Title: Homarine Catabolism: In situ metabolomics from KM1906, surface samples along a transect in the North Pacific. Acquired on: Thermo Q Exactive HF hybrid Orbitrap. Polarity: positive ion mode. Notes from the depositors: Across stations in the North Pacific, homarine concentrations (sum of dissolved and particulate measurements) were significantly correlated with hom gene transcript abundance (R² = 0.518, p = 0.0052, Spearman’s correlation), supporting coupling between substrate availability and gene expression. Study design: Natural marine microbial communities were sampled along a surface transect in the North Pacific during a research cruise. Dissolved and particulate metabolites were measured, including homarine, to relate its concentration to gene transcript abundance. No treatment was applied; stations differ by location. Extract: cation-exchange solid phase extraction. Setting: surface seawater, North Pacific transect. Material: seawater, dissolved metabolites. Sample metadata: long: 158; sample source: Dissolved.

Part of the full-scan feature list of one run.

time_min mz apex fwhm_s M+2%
4.75 186.009 2.7e4 18 -
4.77 196.091 2.4e4 34 -
4.77 180.102 2.0e4 40 -
4.77 188.006 1.6e4 7 -
4.77 184.038 1.5e4 11 -
4.78 91.051 2.8e4 13 -
4.78 170.118 1.6e4 5 -
4.78 350.327 1.5e4 15 -
4.80 166.975 1.5e4 6 -
4.81 140.071 3.0e4 40 -
4.81 137.108 2.4e4 30 -
4.81 114.055 2.0e4 48 -
4.81 230.085 1.8e4 57 -
4.81 127.075 1.5e4 6 -
4.83 97.042 3.4e4 25 -
4.83 208.118 1.8e4 7 -
4.83 164.107 1.7e4 6 -
4.83 145.986 1.5e4 13 -
4.84 208.181 2.5e4 19 -
4.84 142.086 1.8e4 22 -
4.84 208.935 1.8e4 62 -
4.84 182.118 1.6e4 13 -
4.84 186.149 1.6e4 23 -
4.84 552.872 1.5e4 18 -
4.86 146.081 4.7e4 51 -
4.86 171.138 3.6e4 108 -
4.86 158.081 3.4e4 45 -
4.86 141.047 2.5e4 37 -
4.86 278.903 2.4e4 53 -
4.86 256.059 2.2e4 65 -
4.86 258.170 2.1e4 27 -
4.86 157.170 1.6e4 31 -
4.87 709.516 1.7e4 45 -
4.87 210.029 1.5e4 19 -
4.89 160.097 2.2e4 16 -
4.89 123.117 1.8e4 51 -
4.89 225.124 1.6e4 27 -
4.90 273.976 1.8e4 13 -
4.90 371.327 1.6e4 15 -
4.90 213.094 1.6e4 31 -
4.90 182.027 1.5e4 6 -
4.90 382.878 1.5e4 10 -
4.92 246.243 2.0e4 68 -
4.92 399.395 1.9e4 16 -
4.92 112.112 1.6e4 18 -
4.92 275.278 1.6e4 9 -
4.92 304.249 1.5e4 34 -
4.92 88.096 1.5e4 24 -
4.94 75.094 2.4e4 58 -
4.94 145.061 2.0e4 29 -
4.94 89.060 1.9e4 14 -
4.94 230.065 1.8e4 11 -
4.94 88.022 1.8e4 42 -
4.94 163.108 1.6e4 31 -
4.95 394.353 1.6e4 29 -
4.95 150.128 1.5e4 12 -
4.97 172.884 1.8e4 16 -
4.97 125.082 1.7e4 47 -
4.98 475.298 2.6e4 36 -
4.98 129.139 1.9e4 45 -
4.98 153.077 1.7e4 17 -
4.98 212.165 1.5e4 12 -
5.00 191.053 1.5e4 16 -
5.00 316.285 1.5e4 14 -
5.01 186.113 1.7e4 7 -
5.01 145.986 1.6e4 7 -
5.03 234.134 2.0e4 56 -
5.03 334.311 1.8e4 22 -
5.03 432.239 1.7e4 23 -
5.03 425.267 1.6e4 48 -
5.04 181.015 1.7e4 14 -
5.04 155.107 1.7e4 5 -
5.04 182.118 1.6e4 19 -
5.06 100.040 3.1e4 32 -
5.06 189.066 2.3e4 76 -
5.06 482.406 1.9e4 32 -
5.06 164.107 1.6e4 12 -
5.06 398.994 1.5e4 6 -
5.06 168.158 1.5e4 21 -
5.08 165.125 3.0e4 44 -
5.08 208.170 1.8e4 25 -
5.09 141.114 7.1e4 17 -
5.09 148.039 1.7e4 30 -
5.12 91.124 2.1e4 18 -
5.12 169.122 1.7e4 32 -
5.12 60.058 1.7e4 29 -
5.12 170.118 1.5e4 8 -
5.14 257.153 6.5e4 26 -
5.14 168.066 2.2e4 40 -
5.14 371.327 1.8e4 18 -
5.15 191.111 2.9e4 43 -
5.15 123.941 2.4e4 27 -
5.15 343.154 1.9e4 17 -
5.15 432.128 1.6e4 7 -
5.15 107.086 1.5e4 13 -
5.17 154.119 8.0e4 18 -
5.17 450.185 2.2e4 18 -
5.17 330.264 1.9e4 17 -
5.17 460.270 1.6e4 9 -
5.17 255.075 1.5e4 16 -
5.18 262.172 3.0e4 17 -
5.18 117.066 2.5e4 36 -
5.18 409.052 2.2e4 14 -
5.18 278.212 1.9e4 18 -
5.18 149.014 1.8e4 32 -
5.18 284.295 1.7e4 32 -
5.18 198.149 1.7e4 31 -
5.18 228.123 1.7e4 31 -
5.18 485.866 1.5e4 17 -
5.20 139.988 4.7e4 292 -
5.20 275.278 1.5e4 14 -
5.21 358.202 6.6e4 235 -
5.21 131.043 4.9e4 23 -
5.21 300.998 4.6e4 31 -
5.21 312.230 4.2e4 30 -
5.21 427.109 3.1e4 29 -
5.21 213.160 2.5e4 72 -
5.21 227.201 1.9e4 16 -
5.21 165.139 1.8e4 28 -
5.21 415.212 1.6e4 5 -
5.21 494.029 1.6e4 6 -
5.21 188.092 1.5e4 7 -
5.23 216.020 4.5e4 22 -
5.23 288.113 2.7e4 38 -
5.23 411.057 1.8e4 19 -
5.23 210.076 1.8e4 21 -
5.23 265.177 1.8e4 32 -
5.23 258.120 1.6e4 18 -
5.23 356.280 1.6e4 21 -
5.24 130.086 4.9e4 16 -
5.24 388.212 2.9e4 64 -
5.24 385.976 2.2e4 20 -
5.24 456.884 2.0e4 15 -
5.24 478.865 2.0e4 16 -
5.24 239.096 1.9e4 19 -
5.24 127.075 1.6e4 24 -
5.26 277.922 4.9e4 32 -
5.26 151.109 2.5e4 24 -
5.26 98.090 1.8e4 5 -
5.26 184.038 1.8e4 7 -
5.26 306.181 1.7e4 16 -
5.28 192.945 6.0e4 35 -
5.28 144.066 2.1e4 40 -
5.28 533.281 1.7e4 16 -
5.28 579.007 1.6e4 13 -
5.28 366.373 1.5e4 11 -
5.29 126.092 1.7e4 42 -
5.29 316.285 1.5e4 14 -
5.31 404.033 3.1e4 32 -
5.31 170.154 1.9e4 42 -
5.32 98.090 4.9e4 7 -
5.32 358.234 2.6e4 14 -
5.32 230.085 1.9e4 11 -
5.32 340.348 1.8e4 27 -
5.32 198.113 1.5e4 10 -
5.34 399.891 1.8e4 5 -
5.34 208.935 1.7e4 24 -
5.34 141.984 1.7e4 61 -
5.34 218.212 1.7e4 25 -
5.34 181.015 1.5e4 7 -
5.35 302.306 2.2e4 37 -
5.35 493.328 1.7e4 74 -
5.35 113.060 1.5e4 31 -
5.35 213.094 1.5e4 12 -
5.37 85.052 5.4e4 10 -
5.37 69.045 5.1e4 12 -
5.37 104.107 1.6e4 23 -
5.38 96.056 6.2e4 9 -
5.38 107.061 5.0e4 11 -
5.38 110.072 4.1e4 14 -
5.38 123.056 3.5e4 13 -
5.38 84.057 2.8e4 26 -
5.38 113.046 2.6e4 10 -
5.38 179.064 2.5e4 16 -
5.40 324.217 4.1e4 11 -
5.40 226.053 3.6e4 17 -
5.40 229.073 3.4e4 26 -
5.40 174.113 2.5e4 17 -
5.40 142.004 2.3e4 30 -
5.41 290.269 5.0e4 155 -
5.41 399.110 3.3e4 53 -
5.41 159.031 3.3e4 25 -
5.43 132.066 4.8e4 26 -
5.43 124.039 3.9e4 10 -
5.43 164.136 3.4e4 44 -
5.43 273.254 2.5e4 23 -
5.43 160.133 2.2e4 22 -
5.43 167.107 2.1e4 45 -
5.43 209.013 2.0e4 28 -
5.44 136.051 6.7e4 27 -
5.44 148.994 4.3e4 36 -
5.44 79.042 2.4e4 9 -
5.46 285.201 6.1e4 42 -
5.46 230.248 5.8e4 225 -
5.46 143.081 5.7e4 8 -
5.46 420.332 4.2e4 89 -
5.46 141.510 3.3e4 9 -
5.46 97.051 3.2e4 30 -
5.46 362.900 2.8e4 28 -
5.46 183.161 2.4e4 10 -
